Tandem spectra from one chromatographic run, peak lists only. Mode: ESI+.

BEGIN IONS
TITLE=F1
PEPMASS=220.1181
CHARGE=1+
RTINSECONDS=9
90.055 100
91.054 67
102.055 65
84.045 58
220.118 47
202.107 39
136.076 32
116.034 25
119.086 23
137.096 20
163.076 19
86.060 19
145.065 19
184.097 19
95.086 18
159.117 18
145.101 11
105.070 10
133.101 10
81.070 10
161.096 9
93.070 9
69.070 9
120.081 9
161.132 9
124.076 9
109.101 8
146.060 8
END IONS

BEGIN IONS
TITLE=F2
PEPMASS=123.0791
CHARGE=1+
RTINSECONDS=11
82.053 100
105.034 25
79.054 20
95.049 15
106.037 4
END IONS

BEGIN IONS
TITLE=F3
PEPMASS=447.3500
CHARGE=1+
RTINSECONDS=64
188.071 100
205.097 24
146.060 15
211.058 8
86.097 8
151.075 6
247.129 6
245.033 5
261.006 5
271.108 5
END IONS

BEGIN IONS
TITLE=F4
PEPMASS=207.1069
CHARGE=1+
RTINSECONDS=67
129.055 100
178.050 18
111.044 16
189.075 13
130.058 12
171.065 11
135.044 5
179.053 4
END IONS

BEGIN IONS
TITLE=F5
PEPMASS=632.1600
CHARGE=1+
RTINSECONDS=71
375.160 100
316.086 67
284.059 33
192.077 17
419.150 15
60.081 12
376.162 9
343.133 7
360.075 6
332.081 6
387.122 6
317.088 5
160.050 5
156.076 4
END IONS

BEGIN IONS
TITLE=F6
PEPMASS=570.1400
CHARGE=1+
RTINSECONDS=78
164.071 100
340.103 53
134.060 51
341.107 5
END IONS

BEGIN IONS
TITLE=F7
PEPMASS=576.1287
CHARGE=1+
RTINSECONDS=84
254.033 100
210.044 93
397.071 80
236.023 68
192.033 33
327.101 31
415.081 28
228.055 14
353.081 8
398.074 7
272.044 5
345.112 5
218.012 5
END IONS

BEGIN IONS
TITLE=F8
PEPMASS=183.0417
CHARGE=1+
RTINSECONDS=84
183.042 100
105.033 75
165.036 71
133.063 61
107.039 53
106.037 45
109.028 44
134.072 17
166.039 11
108.044 8
154.098 6
94.029 5
95.049 5
137.060 5
166.086 5
113.963 4
137.096 3
END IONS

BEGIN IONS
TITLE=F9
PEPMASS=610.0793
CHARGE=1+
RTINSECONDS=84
397.071 100
254.033 92
210.044 61
236.023 59
415.081 40
327.101 24
192.033 18
228.054 12
351.065 10
188.070 8
182.038 6
353.082 6
398.074 6
272.044 5
369.076 5
345.113 4
105.033 4
218.011 4
END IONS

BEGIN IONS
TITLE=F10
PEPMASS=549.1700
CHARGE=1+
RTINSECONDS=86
105.034 100
180.066 47
194.081 23
193.050 9
162.055 5
END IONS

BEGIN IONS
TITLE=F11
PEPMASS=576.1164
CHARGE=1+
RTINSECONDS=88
240.044 100
254.033 67
210.044 63
397.071 56
236.023 46
130.050 31
222.033 24
192.033 24
327.101 20
208.018 19
415.081 18
312.064 13
265.118 11
228.054 10
353.081 5
129.066 5
398.073 5
136.076 5
191.069 4
END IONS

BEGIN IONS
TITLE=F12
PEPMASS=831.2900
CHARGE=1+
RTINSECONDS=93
259.075 100
277.086 71
567.176 26
344.128 18
160.028 8
206.049 7
479.196 7
192.033 7
523.186 5
142.018 5
260.079 4
END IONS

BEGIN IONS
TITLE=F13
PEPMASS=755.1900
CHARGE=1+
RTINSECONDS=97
259.075 100
277.086 66
224.085 29
182.038 28
226.080 22
184.033 19
567.177 18
225.089 18
344.128 13
321.076 11
183.042 10
206.049 10
491.080 8
160.028 7
479.196 6
260.059 6
192.033 5
116.002 4
142.018 4
END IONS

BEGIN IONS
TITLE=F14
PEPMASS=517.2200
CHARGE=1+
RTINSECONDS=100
211.054 100
253.100 50
193.043 22
130.050 11
END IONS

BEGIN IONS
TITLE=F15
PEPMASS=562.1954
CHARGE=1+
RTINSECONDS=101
298.085 100
238.028 83
240.044 35
239.036 34
130.050 24
191.069 17
265.118 10
206.002 9
208.018 7
299.088 5
END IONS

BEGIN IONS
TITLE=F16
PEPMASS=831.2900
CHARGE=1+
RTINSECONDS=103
259.075 100
277.086 72
567.176 28
344.129 19
160.028 8
206.049 8
479.196 7
192.033 6
523.187 6
142.018 5
260.083 4
END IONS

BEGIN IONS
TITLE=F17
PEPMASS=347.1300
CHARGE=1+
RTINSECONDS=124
171.065 100
85.029 20
287.102 14
301.118 13
241.097 12
226.087 10
128.071 8
166.050 8
170.081 8
135.044 8
138.055 7
182.081 7
268.097 7
125.096 7
164.070 6
286.107 6
269.091 5
329.113 5
284.185 5
319.129 5
284.090 5
311.102 5
107.085 4
60.081 4
100.076 4
END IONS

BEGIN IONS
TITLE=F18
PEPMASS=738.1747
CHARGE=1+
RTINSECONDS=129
401.095 100
308.057 90
341.037 73
270.000 48
359.048 29
312.046 22
296.015 19
263.059 17
309.010 16
369.068 13
272.015 12
338.062 12
314.062 11
355.089 10
263.989 10
268.991 9
269.016 8
402.097 8
313.043 7
323.062 7
358.040 6
276.031 5
309.059 5
342.042 4
271.006 4
END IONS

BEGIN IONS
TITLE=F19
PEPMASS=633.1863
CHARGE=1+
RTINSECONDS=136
240.044 100
282.090 44
208.018 21
239.036 5
END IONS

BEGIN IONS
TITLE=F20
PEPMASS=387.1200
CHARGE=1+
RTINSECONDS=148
210.085 100
208.090 33
209.094 23
211.089 21
211.180 10
211.146 9
85.028 6
387.123 6
END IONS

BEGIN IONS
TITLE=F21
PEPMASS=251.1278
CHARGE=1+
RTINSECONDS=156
109.101 100
251.124 75
133.101 52
151.112 45
127.112 34
107.086 26
233.117 24
67.055 19
81.070 18
148.112 18
121.101 17
187.111 14
105.070 14
169.122 12
215.107 12
93.070 12
205.120 11
145.101 11
91.054 11
191.107 10
192.102 9
123.117 9
113.060 8
69.070 8
95.049 8
55.055 8
173.096 8
120.081 7
END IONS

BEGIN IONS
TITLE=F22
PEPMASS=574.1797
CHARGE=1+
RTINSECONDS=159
369.105 100
240.062 95
208.090 57
238.047 22
264.062 16
162.022 10
207.083 8
327.094 8
204.059 7
130.050 7
189.036 6
370.108 6
196.000 5
174.103 5
END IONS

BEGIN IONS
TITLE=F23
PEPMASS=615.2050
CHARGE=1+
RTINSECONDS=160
369.105 100
240.062 78
208.090 47
238.047 17
370.108 15
264.062 14
241.065 9
371.102 9
162.022 9
327.094 8
207.082 7
242.058 6
204.059 6
130.050 6
209.094 5
174.103 5
189.036 4
END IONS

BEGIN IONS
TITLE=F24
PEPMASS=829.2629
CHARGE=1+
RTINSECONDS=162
369.105 100
240.062 67
208.091 40
238.047 16
370.107 11
264.062 10
162.022 6
207.083 6
130.050 5
204.059 5
241.065 5
327.095 5
END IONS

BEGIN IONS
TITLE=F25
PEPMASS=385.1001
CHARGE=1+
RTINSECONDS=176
296.052 100
264.026 92
298.067 31
221.979 22
385.100 19
266.041 14
290.041 14
322.068 13
254.005 9
167.070 8
297.055 7
265.029 6
230.038 4
END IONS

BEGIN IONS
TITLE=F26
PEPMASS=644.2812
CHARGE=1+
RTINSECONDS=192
176.071 100
180.102 50
293.186 14
168.102 12
352.103 11
305.185 6
177.074 4
END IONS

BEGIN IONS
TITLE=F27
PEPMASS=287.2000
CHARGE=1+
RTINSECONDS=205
287.200 100
253.143 24
269.190 23
133.101 23
235.133 22
81.070 22
85.028 21
161.133 21
147.117 20
158.096 20
193.122 19
229.159 18
84.081 17
217.122 17
242.154 16
175.112 15
189.127 15
105.070 13
187.112 13
171.117 13
107.086 13
95.086 13
119.086 12
211.133 12
145.101 12
131.086 12
233.117 12
121.101 11
END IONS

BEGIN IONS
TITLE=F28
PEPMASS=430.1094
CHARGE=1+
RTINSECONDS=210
300.063 100
268.037 63
292.037 26
301.066 26
298.043 20
430.110 15
269.040 14
397.082 12
324.064 12
387.097 12
299.069 8
256.000 8
351.075 8
267.045 8
293.040 7
266.041 6
266.021 5
130.050 5
215.015 5
309.063 5
88.039 4
398.084 4
388.100 4
217.010 4
END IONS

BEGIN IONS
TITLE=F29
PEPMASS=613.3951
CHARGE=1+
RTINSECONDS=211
182.118 100
307.201 61
247.180 19
122.096 18
180.102 11
164.107 10
204.087 7
289.190 6
126.091 5
126.055 5
138.055 5
END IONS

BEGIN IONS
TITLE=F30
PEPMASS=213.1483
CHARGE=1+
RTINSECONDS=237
87.008 100
69.070 97
93.070 82
135.117 79
83.086 74
107.086 72
213.145 60
81.070 59
149.133 56
97.065 53
55.055 49
95.086 47
195.138 46
153.055 41
125.060 41
121.101 35
79.054 35
67.055 35
177.128 33
194.126 31
97.101 29
109.101 25
153.128 25
88.076 24
111.081 24
111.044 23
68.997 23
116.986 22
END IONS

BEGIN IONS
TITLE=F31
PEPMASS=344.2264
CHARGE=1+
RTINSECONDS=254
240.232 100
241.236 37
94.032 33
77.006 33
95.086 7
304.142 5
109.101 5
81.070 5
209.136 4
END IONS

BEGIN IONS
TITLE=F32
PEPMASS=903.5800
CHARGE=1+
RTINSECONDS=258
355.263 100
373.274 46
356.267 11
301.252 10
283.242 10
337.252 7
213.164 5
245.154 5
374.278 4
END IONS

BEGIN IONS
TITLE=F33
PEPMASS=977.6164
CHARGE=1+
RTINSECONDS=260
357.279 100
339.269 11
358.282 10
375.290 8
215.180 5
321.257 5
195.138 5
355.263 4
END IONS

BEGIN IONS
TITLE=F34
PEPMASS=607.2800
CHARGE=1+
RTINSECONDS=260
449.258 100
431.247 67
413.237 38
467.269 17
450.261 12
607.278 11
END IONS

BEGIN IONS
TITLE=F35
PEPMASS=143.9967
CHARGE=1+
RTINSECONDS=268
79.018 100
88.023 59
70.013 14
56.965 13
121.966 9
84.960 6
122.019 6
END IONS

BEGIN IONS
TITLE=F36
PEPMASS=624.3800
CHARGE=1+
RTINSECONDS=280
431.315 100
395.296 43
97.065 24
413.304 14
377.285 11
269.190 9
367.301 9
177.127 9
432.317 6
431.374 4
END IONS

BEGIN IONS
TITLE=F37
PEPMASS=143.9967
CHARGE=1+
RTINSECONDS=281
79.018 100
88.023 59
56.965 13
70.013 13
121.966 9
84.960 5
122.019 4
END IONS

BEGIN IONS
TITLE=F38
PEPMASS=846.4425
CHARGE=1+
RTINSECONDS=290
119.086 100
135.080 30
415.212 12
281.138 5
107.086 4
END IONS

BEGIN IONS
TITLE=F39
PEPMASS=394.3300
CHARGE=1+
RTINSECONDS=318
394.330 100
57.034 4
71.086 3
89.060 3
95.086 3
57.070 2
151.029 2
149.024 2
212.931 2
330.255 2
363.796 2
END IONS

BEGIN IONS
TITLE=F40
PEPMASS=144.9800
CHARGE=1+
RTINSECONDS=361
121.966 100
62.930 17
103.956 10
144.982 7
END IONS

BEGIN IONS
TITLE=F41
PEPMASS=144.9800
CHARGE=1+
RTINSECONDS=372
121.966 100
62.929 16
103.956 11
144.982 6
END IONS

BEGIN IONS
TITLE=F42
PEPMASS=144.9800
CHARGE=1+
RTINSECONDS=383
121.966 100
62.929 18
103.956 12
144.982 6
END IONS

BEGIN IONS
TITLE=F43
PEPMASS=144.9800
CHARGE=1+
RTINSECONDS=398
121.966 100
62.929 17
103.956 11
144.982 6
END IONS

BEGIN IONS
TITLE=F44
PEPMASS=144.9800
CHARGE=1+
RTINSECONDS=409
121.966 100
62.930 17
103.956 11
144.982 6
END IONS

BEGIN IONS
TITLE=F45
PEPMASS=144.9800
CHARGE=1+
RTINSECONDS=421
121.966 100
62.929 17
103.956 12
144.982 6
END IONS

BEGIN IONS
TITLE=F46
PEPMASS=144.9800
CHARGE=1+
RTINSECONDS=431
121.966 100
62.929 17
103.956 11
144.982 6
END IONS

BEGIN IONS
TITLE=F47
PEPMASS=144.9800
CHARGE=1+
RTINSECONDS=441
121.966 100
62.929 16
103.956 12
144.982 6
END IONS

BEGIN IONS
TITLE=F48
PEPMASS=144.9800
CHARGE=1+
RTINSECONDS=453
121.966 100
62.930 16
103.956 11
144.982 6
END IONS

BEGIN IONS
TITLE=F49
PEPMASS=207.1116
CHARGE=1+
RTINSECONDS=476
84.960 100
143.997 38
207.111 32
102.970 22
125.986 14
131.049 12
120.981 11
115.964 8
162.008 4
133.975 4
END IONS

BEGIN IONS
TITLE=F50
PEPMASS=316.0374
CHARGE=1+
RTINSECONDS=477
231.022 100
105.034 67
208.006 66
209.985 38
221.985 20
227.995 19
150.985 9
239.996 8
101.964 7
134.060 7
226.016 6
249.008 6
238.988 5
252.894 5
232.024 5
196.006 5
84.960 5
268.910 4
134.989 4
270.904 4
177.995 4
233.001 4
END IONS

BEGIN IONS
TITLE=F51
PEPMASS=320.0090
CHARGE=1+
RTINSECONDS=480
105.034 100
251.995 35
233.985 31
234.992 17
272.854 17
206.998 16
274.852 14
189.995 14
279.991 14
254.844 6
244.860 5
224.002 5
84.960 5
208.007 4
205.990 4
END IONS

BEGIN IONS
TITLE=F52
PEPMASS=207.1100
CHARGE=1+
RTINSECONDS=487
84.960 100
207.111 81
143.997 50
131.049 36
102.970 23
125.986 15
120.981 13
129.055 6
115.964 6
132.053 6
162.008 5
161.097 5
184.970 5
91.054 5
147.081 4
149.096 4
END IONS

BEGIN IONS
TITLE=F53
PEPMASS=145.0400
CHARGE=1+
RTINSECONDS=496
84.960 100
122.019 69
121.966 38
102.970 26
120.981 15
62.929 6
97.008 5
103.956 4
56.965 4
END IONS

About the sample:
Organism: Homo sapiens
Acquired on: Q Exactive
Study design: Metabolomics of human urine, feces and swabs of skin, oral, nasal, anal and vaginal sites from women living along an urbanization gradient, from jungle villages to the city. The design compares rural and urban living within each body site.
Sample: material: urine; clinical group: healthy; method: C18 positive ESI, Q Exactive; extract: methanol
Project: Amerindians UrbanizationGradient
